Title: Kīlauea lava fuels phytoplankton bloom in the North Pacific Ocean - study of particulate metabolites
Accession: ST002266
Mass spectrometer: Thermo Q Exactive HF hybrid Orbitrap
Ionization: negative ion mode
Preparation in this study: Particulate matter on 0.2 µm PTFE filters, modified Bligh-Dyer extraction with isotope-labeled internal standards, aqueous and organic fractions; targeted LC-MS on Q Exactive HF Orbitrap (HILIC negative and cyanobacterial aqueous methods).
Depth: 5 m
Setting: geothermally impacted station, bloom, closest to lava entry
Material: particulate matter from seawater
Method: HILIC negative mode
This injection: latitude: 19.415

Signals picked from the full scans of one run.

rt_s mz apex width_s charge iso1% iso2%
802 60.9671 1.5e5 11 - - -
802 210.0593 1.9e5 32 - - -
802 152.9469 6.5e4 11 - - -
803 115.0391 1.2e5 91 - - -
805 61.0099 1.3e5 23 - - -
805 227.7343 1.3e5 25 - - -
805 60.9744 1.1e5 16 - - -
805 133.0174 9.9e4 31 - - -
805 104.9852 9.8e4 46 - - -
805 103.0390 8.1e4 60 - - -
807 158.0076 2.1e5 55 - - -
807 149.9619 9.1e4 24 - - -
807 225.7958 6.6e4 8 - - -
808 109.0397 2.9e5 17 - - -
808 133.9842 2.7e5 98 - - -
809 60.8695 3.0e5 9 - - -
809 93.0335 1.9e5 19 - - -
809 191.9753 1.5e5 92 - - -
809 172.9763 6.3e4 25 - - -
810 190.9745 3.4e5 120 - - -
810 208.9497 1.4e5 40 - - -
810 262.9127 7.3e4 7 - - -
811 60.9570 1.7e5 20 - - -
811 60.9672 1.6e5 7 - - -
811 141.0007 1.4e5 49 - - -
811 155.9997 1.3e5 87 - - -
811 98.0237 8.7e4 24 - - -
812 61.0359 1.3e5 8 - - -
813 61.0040 9.4e4 6 - - -
814 60.9794 1.0e5 25 - - -
814 114.9352 3.6e5 9 - - -
814 348.8813 7.5e4 11 - - -
815 61.0270 1.9e5 24 - - -
815 171.1384 8.7e4 62 - - -
818 61.0091 1.1e5 9 - - -
821 61.1147 3.6e5 15 - - -
821 114.9352 3.4e5 7 - - -
821 121.0285 2.7e5 11 - - -
821 148.1124 6.6e4 9 - - -
822 322.0450 8.9e4 11 - - -
